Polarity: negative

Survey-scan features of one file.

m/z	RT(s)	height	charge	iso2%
359.093	172	4.4e1	-	-
134.867	172	8.1e0	-	-
161.043	172	7.1e0	-	-
481.083	173	3.9e1	-	-
482.087	173	2.0e1	-	-
146.900	173	7.9e0	-	-
103.916	173	9.1e0	-	-
422.022	173	7.1e0	-	-
446.086	174	2.2e1	-	-
178.980	174	1.0e1	-	-
132.871	174	4.1e0	-	-
412.024	174	1.1e1	-	-
513.155	174	5.1e0	-	-
358.026	176	2.5e1	-	-
569.193	177	3.5e1	-	-
121.033	177	5.1e0	-	-
463.049	177	2.8e1	-	-
118.990	177	8.9e0	-	-
102.949	178	2.4e1	-	-
146.940	178	1.4e1	-	-
183.015	178	2.0e1	-	-
117.929	179	1.0e1	-	-
116.927	180	2.7e1	-	-
158.978	180	2.4e1	-	-
1153.377	180	1.7e1	-	-
145.930	181	8.1e0	-	-
461.787	181	4.1e0	-	-
190.926	181	8.2e0	-	-
405.132	182	9.1e0	-	-
114.932	182	4.1e0	-	-
100.933	182	3.0e0	-	-
132.865	183	1.3e1	-	-
134.986	183	1.1e1	-	-
136.910	183	3.0e0	-	-
146.943	184	1.7e1	-	-
134.052	184	5.1e0	-	-
100.953	184	4.3e0	-	-
141.871	184	4.1e0	-	-
504.740	184	3.0e0	-	-
144.895	185	3.0e0	-	-
162.894	185	8.1e0	-	-
306.079	187	2.5e1	-	-
173.868	187	8.1e0	-	-
117.933	187	4.1e0	-	-
358.024	188	1.8e1	-	-
361.106	188	1.0e1	-	-
170.833	188	7.3e0	-	-
172.835	189	7.1e0	-	-
132.871	189	6.1e0	-	-
248.132	190	1.0e1	-	-
352.855	190	6.2e0	-	-
164.893	190	5.1e0	-	-
398.035	191	2.3e1	-	-
178.974	191	6.9e0	-	-
218.864	191	5.1e0	-	-
115.921	192	7.1e0	-	-
125.874	192	4.1e0	-	-
153.018	193	8.7e0	-	-
371.097	193	5.2e1	-	-
386.111	193	9.6e0	-	-
429.141	194	2.4e1	-	-
146.932	194	1.1e1	-	-
179.034	194	9.7e0	-	-
193.045	195	1.2e1	-	-
103.920	195	1.1e1	-	-
134.868	195	1.0e1	-	-
104.928	195	4.1e0	-	-
174.885	196	6.1e0	-	-
191.032	196	6.1e0	-	-
475.143	196	4.8e1	-	-
209.049	196	1.8e1	-	-
190.930	196	7.2e0	-	-
218.870	196	6.1e0	-	-
134.985	197	8.1e0	-	-
552.170	198	4.7e1	-	-
103.918	198	1.5e1	-	-
152.898	198	6.1e0	-	-
127.867	198	5.1e0	-	-
146.937	199	7.2e0	-	-
118.997	199	5.1e0	-	-
114.935	199	3.0e0	-	-
611.138	199	9.1e0	-	-
170.838	200	1.1e1	-	-
114.935	201	3.0e0	-	-
116.928	201	3.6e1	-	-
102.950	201	2.3e1	-	-
172.833	203	1.6e1	-	-
642.982	203	5.0e1	-	-
1486.192	203	4.9e1	-	-
1489.188	203	4.4e1	-	-
991.073	203	2.8e1	-	-
194.925	203	2.6e1	-	-
358.020	203	1.5e1	-	-
831.002	203	1.4e1	-	-
461.034	204	3.7e1	-	-
205.045	204	3.6e1	-	-
1045.999	204	3.5e1	-	-
818.156	204	2.8e1	-	-
465.064	204	2.7e1	-	-
935.062	204	2.7e1	-	-
